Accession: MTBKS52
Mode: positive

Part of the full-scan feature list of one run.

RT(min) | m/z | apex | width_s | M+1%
3.04 | 139.021 | 7.7e0 | 6 | -
3.05 | 111.019 | 3.1e1 | 21 | -
3.05 | 102.092 | 2.6e1 | 13 | -
3.08 | 159.967 | 1.1e1 | 5 | -
3.09 | 102.015 | 8.5e0 | 7 | -
3.10 | 230.149 | 1.4e1 | 3 | -
3.11 | 112.957 | 1.4e1 | 4 | -
3.12 | 128.949 | 3.8e1 | 7 | -
3.12 | 201.002 | 1.4e1 | 4 | -
3.12 | 110.020 | 1.2e1 | 3 | -
3.12 | 379.134 | 1.2e1 | 3 | -
3.13 | 186.957 | 2.6e1 | 3 | -
3.13 | 157.083 | 9.1e0 | 2 | -
3.18 | 112.018 | 1.1e1 | 3 | -
3.20 | 130.060 | 1.6e1 | 4 | -
3.20 | 446.251 | 8.1e0 | 3 | -
3.20 | 111.021 | 2.8e1 | 6 | -
3.20 | 117.961 | 1.4e1 | 7 | -
3.21 | 192.061 | 1.4e1 | 3 | -
3.22 | 110.019 | 1.1e1 | 4 | -
3.23 | 443.041 | 1.5e1 | 4 | -
3.24 | 267.134 | 4.4e1 | 2 | -
3.26 | 102.091 | 2.7e1 | 16 | -
3.26 | 115.963 | 1.2e1 | 11 | -
3.26 | 115.075 | 1.0e1 | 3 | -
3.28 | 112.014 | 1.5e1 | 7 | -
3.28 | 158.000 | 1.5e1 | 13 | -
3.28 | 111.979 | 1.4e1 | 7 | -
3.28 | 100.509 | 1.4e1 | 8 | -
3.28 | 159.966 | 8.1e0 | 4 | -
3.29 | 155.002 | 2.5e1 | 6 | -
3.31 | 338.086 | 2.3e1 | 3 | -
3.32 | 139.024 | 9.1e0 | 3 | -
3.33 | 261.141 | 2.4e1 | 3 | -
3.33 | 170.052 | 1.1e1 | 5 | -
3.33 | 117.934 | 7.3e0 | 5 | -
3.34 | 130.966 | 5.1e1 | 35 | -
3.34 | 757.217 | 2.8e1 | 3 | -
3.37 | 459.195 | 8.1e0 | 4 | -
3.37 | 599.165 | 3.1e1 | 3 | -
3.38 | 159.968 | 1.5e1 | 5 | -
3.39 | 114.091 | 1.3e1 | 2 | -
3.40 | 389.220 | 1.3e1 | 3 | -
3.42 | 147.044 | 3.2e1 | 5 | -
3.44 | 110.017 | 1.1e1 | 9 | -
3.46 | 111.981 | 1.6e1 | 6 | -
3.46 | 145.927 | 1.2e1 | 12 | -
3.48 | 114.970 | 1.2e1 | 5 | -
3.48 | 139.022 | 7.6e0 | 4 | -
3.48 | 115.967 | 1.4e1 | 6 | -
3.48 | 107.071 | 7.5e0 | 8 | -
3.50 | 611.156 | 5.2e1 | 3 | 39
3.50 | 112.962 | 1.0e1 | 5 | -
3.51 | 158.004 | 1.8e1 | 7 | -
3.52 | 110.020 | 1.3e1 | 4 | -
3.53 | 186.954 | 2.4e1 | 7 | -
3.53 | 182.975 | 1.5e1 | 7 | -
3.53 | 100.507 | 1.3e1 | 13 | -
3.54 | 142.962 | 8.1e0 | 9 | -
3.55 | 334.033 | 5.5e1 | 2 | -
3.55 | 117.090 | 4.5e1 | 2 | -
3.55 | 102.090 | 2.5e1 | 7 | -
3.55 | 743.204 | 1.6e1 | 4 | -
3.55 | 185.979 | 9.1e0 | 5 | -
3.56 | 127.076 | 3.0e1 | 3 | -
3.59 | 293.109 | 1.4e1 | 4 | -
3.59 | 598.135 | 1.0e1 | 4 | -
3.60 | 597.145 | 1.7e1 | 6 | -
3.60 | 145.924 | 9.4e0 | 4 | -
3.61 | 1162.302 | 4.8e1 | 2 | -
3.61 | 608.597 | 3.6e1 | 2 | -
3.61 | 338.543 | 2.1e1 | 4 | -
3.65 | 130.967 | 4.2e1 | 8 | -
3.65 | 436.164 | 2.6e1 | 5 | -
3.65 | 185.978 | 1.3e1 | 8 | -
3.65 | 112.958 | 7.8e0 | 3 | -
3.66 | 102.092 | 2.6e1 | 8 | -
3.66 | 111.982 | 1.4e1 | 5 | -
3.67 | 450.105 | 1.7e1 | 3 | -
3.67 | 169.973 | 1.1e1 | 5 | -
3.69 | 191.142 | 3.0e1 | 3 | -
3.69 | 147.125 | 7.4e0 | 3 | -
3.70 | 128.952 | 4.5e1 | 20 | -
3.70 | 117.936 | 7.9e0 | 5 | -
3.70 | 263.138 | 2.1e1 | 3 | -
3.71 | 102.088 | 2.6e1 | 5 | -
3.71 | 100.508 | 1.0e1 | 6 | -
3.71 | 142.962 | 9.1e0 | 3 | -
3.72 | 437.202 | 3.6e1 | 2 | -
3.72 | 112.013 | 1.5e1 | 2 | -
3.73 | 111.019 | 3.8e1 | 33 | -
3.73 | 130.964 | 3.6e1 | 6 | -
3.73 | 114.971 | 1.4e1 | 12 | -
3.73 | 110.015 | 1.1e1 | 4 | -
3.74 | 112.018 | 1.9e1 | 5 | -
3.75 | 420.251 | 1.0e1 | 5 | -
3.79 | 743.202 | 2.6e1 | 4 | -
3.79 | 143.958 | 1.1e1 | 5 | -
3.80 | 1741.428 | 5.2e1 | 3 | -
3.80 | 597.141 | 3.9e1 | 3 | -
3.80 | 609.097 | 3.3e1 | 4 | -
3.80 | 1795.342 | 2.4e1 | 3 | -
3.80 | 925.120 | 1.9e1 | 4 | -
3.81 | 681.071 | 5.3e1 | 4 | -
3.81 | 603.117 | 4.2e1 | 4 | -
3.81 | 583.378 | 2.3e1 | 4 | -
3.81 | 1185.253 | 9.7e0 | 3 | -
3.81 | 565.137 | 1.1e1 | 6 | -
3.81 | 407.173 | 1.0e1 | 10 | -
3.82 | 925.623 | 1.8e1 | 3 | -
3.84 | 130.967 | 3.5e1 | 7 | -
3.85 | 319.030 | 8.1e0 | 5 | -
3.86 | 130.964 | 3.5e1 | 4 | -
3.86 | 112.015 | 1.6e1 | 13 | -
3.86 | 318.034 | 2.5e1 | 8 | -
3.86 | 339.541 | 1.8e1 | 3 | -
3.87 | 1217.208 | 1.4e1 | 3 | -
3.89 | 600.095 | 2.7e1 | 4 | -
3.89 | 115.963 | 1.1e1 | 3 | -
3.89 | 549.168 | 1.0e1 | 5 | -
3.91 | 159.960 | 9.1e0 | 11 | -
3.91 | 330.037 | 8.6e0 | 5 | -
3.91 | 151.114 | 7.7e0 | 3 | -
3.92 | 169.052 | 1.8e1 | 3 | -
3.92 | 758.157 | 1.0e1 | 5 | -
3.92 | 117.937 | 8.9e0 | 3 | -
3.92 | 385.123 | 2.5e1 | 3 | -
3.92 | 710.064 | 1.3e1 | 3 | -
3.93 | 625.137 | 2.2e1 | 5 | -
3.93 | 650.106 | 1.3e1 | 4 | -
3.93 | 773.205 | 9.1e0 | 3 | -
3.93 | 333.540 | 9.1e0 | 4 | -
3.93 | 143.962 | 8.7e0 | 5 | -
3.95 | 515.136 | 5.2e1 | 4 | -
3.97 | 186.955 | 2.5e1 | 12 | -
3.97 | 757.218 | 3.7e1 | 4 | -
3.97 | 154.997 | 2.7e1 | 4 | -
3.97 | 115.965 | 1.3e1 | 7 | -
3.98 | 130.967 | 4.1e1 | 12 | -
3.98 | 111.017 | 4.1e1 | 7 | -
3.99 | 175.151 | 3.1e1 | 2 | -
4.00 | 102.092 | 3.1e1 | 19 | -
4.02 | 100.508 | 1.0e1 | 7 | -
4.03 | 209.152 | 5.3e1 | 3 | -
4.04 | 272.110 | 3.0e1 | 4 | -
4.04 | 158.002 | 1.7e1 | 5 | -
4.06 | 665.073 | 5.0e1 | 3 | -
4.06 | 584.107 | 1.7e1 | 4 | -
4.07 | 587.138 | 5.0e1 | 3 | 47
4.07 | 591.609 | 3.5e1 | 3 | -
4.08 | 728.208 | 2.4e1 | 5 | -
4.09 | 733.056 | 3.0e1 | 3 | -
4.09 | 342.074 | 2.3e1 | 3 | -
4.10 | 787.226 | 3.9e1 | 2 | -
4.10 | 436.015 | 3.9e1 | 5 | -
4.11 | 612.158 | 3.5e1 | 3 | -
4.12 | 155.001 | 2.3e1 | 5 | -
4.12 | 111.979 | 1.7e1 | 4 | -
4.13 | 481.077 | 2.0e1 | 2 | -
4.13 | 115.964 | 1.1e1 | 4 | -
4.14 | 115.968 | 1.5e1 | 4 | -
4.14 | 159.970 | 1.1e1 | 4 | -
4.15 | 774.191 | 3.3e1 | 3 | -
4.16 | 593.121 | 3.7e1 | 4 | -
4.16 | 591.602 | 3.4e1 | 2 | -
4.16 | 620.063 | 1.9e1 | 4 | -
4.16 | 567.860 | 1.8e1 | 4 | -
4.16 | 667.085 | 1.3e1 | 4 | -
4.17 | 1183.215 | 5.4e1 | 3 | -
4.17 | 619.068 | 5.0e1 | 3 | -
4.17 | 592.605 | 2.9e1 | 3 | -
4.17 | 584.120 | 1.1e1 | 3 | -
4.18 | 330.552 | 3.1e1 | 3 | -
4.18 | 445.101 | 1.9e1 | 3 | -
4.18 | 169.977 | 1.1e1 | 3 | -
4.18 | 331.048 | 1.0e1 | 3 | -
4.19 | 581.138 | 1.5e1 | 3 | -
4.19 | 186.955 | 2.6e1 | 4 | -
4.19 | 201.010 | 1.3e1 | 4 | -
4.19 | 564.207 | 8.1e0 | 5 | -
4.21 | 130.968 | 4.1e1 | 2 | -
4.23 | 612.143 | 1.3e1 | 7 | -
4.23 | 114.968 | 1.0e1 | 12 | -
4.23 | 171.995 | 9.1e0 | 4 | -
4.24 | 611.147 | 3.3e1 | 5 | -
4.27 | 128.950 | 3.8e1 | 9 | -
4.29 | 1244.225 | 3.7e1 | 3 | -
4.29 | 339.069 | 3.1e1 | 6 | -
4.29 | 594.152 | 2.6e1 | 4 | -
4.30 | 648.567 | 2.0e1 | 4 | -
4.30 | 946.640 | 1.2e1 | 2 | -
4.30 | 536.223 | 5.1e1 | 3 | -
4.33 | 102.093 | 3.0e1 | 6 | -
4.33 | 112.956 | 1.1e1 | 5 | -
4.34 | 611.158 | 3.0e1 | 7 | -
4.35 | 593.144 | 1.7e1 | 3 | -
4.36 | 155.005 | 2.1e1 | 4 | -
4.36 | 115.965 | 1.7e1 | 8 | -
4.36 | 110.017 | 1.2e1 | 15 | -
4.36 | 112.964 | 8.1e0 | 4 | -
4.39 | 536.226 | 4.6e1 | 2 | -
4.39 | 105.033 | 3.8e1 | 2 | -
4.39 | 779.176 | 3.2e1 | 3 | -
4.39 | 147.044 | 3.0e1 | 3 | -
4.40 | 115.960 | 1.1e1 | 3 | -
4.41 | 518.204 | 2.4e1 | 5 | -
4.41 | 143.107 | 1.7e1 | 4 | -
4.41 | 117.941 | 1.5e1 | 3 | -
4.41 | 774.204 | 1.0e1 | 3 | -
4.41 | 159.962 | 1.0e1 | 5 | -
4.42 | 647.155 | 5.1e1 | 3 | -
4.42 | 1302.258 | 4.9e1 | 3 | -
4.42 | 623.124 | 3.1e1 | 3 | -
4.42 | 373.240 | 2.6e1 | 3 | -
4.43 | 819.185 | 4.3e1 | 2 | -
4.43 | 841.126 | 4.1e1 | 3 | -
4.43 | 664.080 | 2.8e1 | 5 | -
4.43 | 577.156 | 1.7e1 | 3 | -
4.43 | 657.141 | 1.6e1 | 3 | -
4.43 | 422.063 | 1.3e1 | 4 | -
4.44 | 182.978 | 1.7e1 | 6 | -
4.44 | 177.057 | 1.4e1 | 6 | -
4.46 | 186.955 | 3.4e1 | 5 | -
4.46 | 804.421 | 9.1e0 | 4 | -
4.47 | 209.080 | 9.4e0 | 3 | -
4.48 | 737.413 | 1.5e1 | 4 | -
4.49 | 115.966 | 1.8e1 | 5 | -
4.49 | 111.978 | 1.4e1 | 4 | -
4.49 | 169.970 | 1.4e1 | 5 | -
4.50 | 114.967 | 9.0e0 | 9 | -
4.51 | 483.238 | 4.3e1 | 3 | -
4.51 | 111.982 | 1.6e1 | 6 | -
4.52 | 128.953 | 4.3e1 | 4 | -
4.52 | 100.508 | 1.2e1 | 15 | -
4.52 | 565.146 | 2.7e1 | 5 | -
4.52 | 777.075 | 2.0e1 | 4 | -
4.52 | 143.962 | 1.8e1 | 5 | -
4.55 | 596.158 | 5.4e1 | 6 | -
4.55 | 157.999 | 1.7e1 | 9 | -
4.55 | 235.180 | 1.1e1 | 8 | -
4.57 | 611.166 | 2.2e1 | 5 | -
4.57 | 159.969 | 1.2e1 | 6 | -
4.57 | 102.091 | 3.0e1 | 85 | -
4.57 | 415.094 | 8.1e0 | 3 | -
4.58 | 186.959 | 4.2e1 | 9 | -
4.58 | 577.150 | 2.7e1 | 6 | -
4.60 | 788.210 | 2.8e1 | 4 | -
4.60 | 110.017 | 1.5e1 | 13 | -
4.60 | 142.959 | 1.1e1 | 6 | -
4.61 | 115.968 | 1.3e1 | 4 | -
4.63 | 186.955 | 3.2e1 | 13 | -
4.63 | 611.148 | 2.2e1 | 5 | -
4.66 | 595.164 | 5.4e1 | 10 | -
4.68 | 609.188 | 2.4e1 | 4 | -
4.68 | 110.014 | 1.3e1 | 4 | -
4.68 | 789.190 | 1.8e1 | 3 | -
4.68 | 169.979 | 1.4e1 | 8 | -
4.69 | 595.155 | 4.6e1 | 4 | -
4.69 | 522.189 | 1.8e1 | 5 | -
4.70 | 111.979 | 2.2e1 | 3 | -
4.70 | 360.149 | 2.0e1 | 4 | -
4.70 | 584.208 | 1.6e1 | 4 | -
4.70 | 565.148 | 1.1e1 | 3 | -
4.71 | 577.143 | 3.2e1 | 3 | -
4.71 | 171.990 | 1.0e1 | 4 | -
4.72 | 111.521 | 8.1e0 | 2 | -
4.72 | 568.264 | 7.9e0 | 3 | -
4.73 | 158.000 | 1.2e1 | 7 | -
4.74 | 452.103 | 1.4e1 | 2 | -
4.74 | 112.956 | 1.0e1 | 3 | -
4.78 | 801.222 | 2.5e1 | 3 | -
4.78 | 115.967 | 1.6e1 | 6 | -
4.79 | 159.962 | 8.2e0 | 4 | -
4.79 | 577.153 | 3.6e1 | 4 | -
4.79 | 110.014 | 1.5e1 | 5 | -
4.81 | 145.927 | 1.2e1 | 9 | -
4.81 | 114.969 | 1.2e1 | 8 | -
4.82 | 595.170 | 3.7e1 | 4 | -
4.84 | 158.005 | 1.2e1 | 4 | -
4.85 | 375.004 | 3.1e1 | 3 | -
4.85 | 678.081 | 3.1e1 | 3 | -
4.86 | 795.122 | 4.7e1 | 3 | -
4.86 | 797.113 | 2.3e1 | 3 | -
4.86 | 764.180 | 1.2e1 | 2 | -
4.86 | 816.153 | 1.2e1 | 3 | -
4.86 | 398.058 | 1.1e1 | 4 | -
4.88 | 793.197 | 5.5e1 | 4 | -
4.88 | 413.065 | 3.5e1 | 5 | -
4.88 | 1595.332 | 3.3e1 | 4 | -
4.88 | 649.080 | 3.1e1 | 4 | -
4.88 | 1597.359 | 1.3e1 | 3 | -
4.88 | 819.182 | 8.1e0 | 4 | -
4.92 | 301.076 | 3.1e1 | 3 | -
4.94 | 463.117 | 1.9e1 | 4 | -
4.95 | 207.063 | 4.2e1 | 4 | -
4.96 | 207.059 | 2.9e1 | 4 | -
4.96 | 114.970 | 1.3e1 | 4 | -
4.96 | 567.164 | 4.3e1 | 3 | -
4.96 | 581.161 | 2.8e1 | 4 | -
4.96 | 139.958 | 1.0e1 | 3 | -
4.97 | 330.164 | 1.5e1 | 2 | -
4.99 | 671.177 | 2.7e1 | 2 | -
4.99 | 112.013 | 2.3e1 | 6 | -
5.00 | 111.976 | 1.7e1 | 5 | -
5.01 | 624.276 | 2.0e1 | 7 | -
5.01 | 157.999 | 1.2e1 | 5 | -
5.02 | 110.018 | 2.2e1 | 11 | -
5.02 | 115.962 | 2.0e1 | 12 | -
5.03 | 569.306 | 5.5e1 | 3 | -
5.03 | 565.145 | 2.3e1 | 5 | -
5.03 | 638.193 | 1.8e1 | 4 | -
5.03 | 182.985 | 1.7e1 | 3 | -
5.04 | 209.153 | 2.5e1 | 3 | -
5.04 | 672.194 | 1.5e1 | 3 | -
5.07 | 594.261 | 3.9e1 | 13 | -
5.07 | 596.267 | 2.0e1 | 5 | -
5.07 | 341.135 | 1.4e1 | 3 | -
5.12 | 186.956 | 3.5e1 | 11 | -
5.12 | 552.258 | 3.5e1 | 5 | -
5.13 | 358.269 | 1.8e1 | 4 | -
5.14 | 115.966 | 1.7e1 | 9 | -
5.14 | 157.999 | 1.4e1 | 4 | -
5.15 | 393.210 | 1.6e1 | 4 | -
5.15 | 139.988 | 1.3e1 | 4 | -
5.17 | 112.013 | 2.6e1 | 5 | -
5.18 | 800.160 | 2.0e1 | 2 | -
5.18 | 145.924 | 1.4e1 | 2 | -
5.18 | 639.175 | 3.4e1 | 4 | -
5.18 | 111.515 | 1.0e1 | 2 | -
5.20 | 184.964 | 9.2e0 | 4 | -
5.20 | 297.214 | 9.1e0 | 3 | -
5.21 | 111.983 | 1.9e1 | 4 | -
5.23 | 130.967 | 5.3e1 | 13 | -
5.23 | 169.976 | 2.4e1 | 8 | -
5.23 | 550.241 | 1.7e1 | 4 | -
5.23 | 785.184 | 1.3e1 | 3 | -
5.23 | 778.272 | 1.7e1 | 2 | -
5.24 | 263.973 | 2.3e1 | 4 | -
5.24 | 158.003 | 1.6e1 | 4 | -
5.25 | 182.979 | 1.9e1 | 7 | -
5.25 | 874.180 | 9.0e0 | 4 | -
5.27 | 892.173 | 1.7e1 | 3 | -
5.28 | 154.994 | 2.9e1 | 3 | -
5.28 | 139.985 | 1.2e1 | 4 | -
5.28 | 163.037 | 1.1e1 | 3 | -
5.29 | 1531.306 | 4.5e1 | 2 | -
5.29 | 354.083 | 2.9e1 | 4 | -
5.30 | 1040.180 | 4.2e1 | 2 | -
5.30 | 590.068 | 3.3e1 | 4 | -
5.30 | 354.096 | 2.3e1 | 3 | -
5.30 | 201.007 | 1.3e1 | 7 | -
5.31 | 757.192 | 5.2e1 | 5 | -
5.31 | 185.983 | 1.2e1 | 4 | -
5.32 | 1009.168 | 3.2e1 | 4 | -
5.34 | 469.041 | 1.7e1 | 4 | -
5.35 | 195.137 | 4.8e1 | 2 | -
5.35 | 111.980 | 2.2e1 | 6 | -
5.35 | 115.966 | 1.9e1 | 6 | -
5.35 | 149.128 | 1.6e1 | 3 | -
5.35 | 565.146 | 8.1e0 | 5 | -
5.37 | 156.965 | 1.3e1 | 5 | -
5.39 | 520.235 | 2.6e1 | 3 | -
5.39 | 115.963 | 1.9e1 | 5 | -
5.40 | 159.960 | 1.4e1 | 9 | -
5.41 | 112.015 | 2.8e1 | 11 | -
5.41 | 142.963 | 1.5e1 | 7 | -
5.41 | 201.004 | 1.4e1 | 4 | -
5.43 | 182.979 | 1.8e1 | 5 | -
5.45 | 149.021 | 1.2e1 | 6 | -
5.47 | 659.191 | 5.4e1 | 2 | -
5.47 | 145.928 | 1.2e1 | 7 | -
5.47 | 140.990 | 1.1e1 | 4 | -
5.49 | 175.147 | 1.8e1 | 3 | -
5.50 | 130.009 | 1.0e1 | 5 | -
5.50 | 463.118 | 9.5e0 | 3 | -
5.52 | 139.983 | 1.2e1 | 4 | -
5.52 | 963.262 | 9.1e0 | 4 | -
5.53 | 671.201 | 2.6e1 | 3 | -
5.53 | 397.063 | 1.2e1 | 2 | -
5.54 | 157.998 | 1.3e1 | 5 | -
5.55 | 201.009 | 1.6e1 | 4 | -
5.56 | 715.189 | 4.7e1 | 3 | -
5.58 | 154.998 | 4.1e1 | 21 | -
5.60 | 110.016 | 2.1e1 | 13 | -
5.61 | 115.964 | 2.1e1 | 16 | -
5.62 | 159.966 | 1.4e1 | 6 | -
5.63 | 182.980 | 2.3e1 | 8 | -
5.64 | 468.232 | 1.5e1 | 2 | -
5.65 | 599.306 | 3.1e1 | 4 | -
5.65 | 201.007 | 1.9e1 | 5 | -
5.66 | 102.011 | 8.1e0 | 5 | -
5.70 | 739.187 | 1.4e1 | 2 | -
5.71 | 741.186 | 5.4e1 | 3 | -
5.71 | 142.965 | 1.2e1 | 5 | -
5.72 | 493.128 | 2.4e1 | 6 | -
5.72 | 691.216 | 5.0e1 | 4 | -
5.72 | 186.957 | 4.1e1 | 7 | -
5.74 | 100.507 | 1.8e1 | 23 | -
5.74 | 773.221 | 1.6e1 | 4 | -
5.74 | 580.130 | 1.2e1 | 3 | -
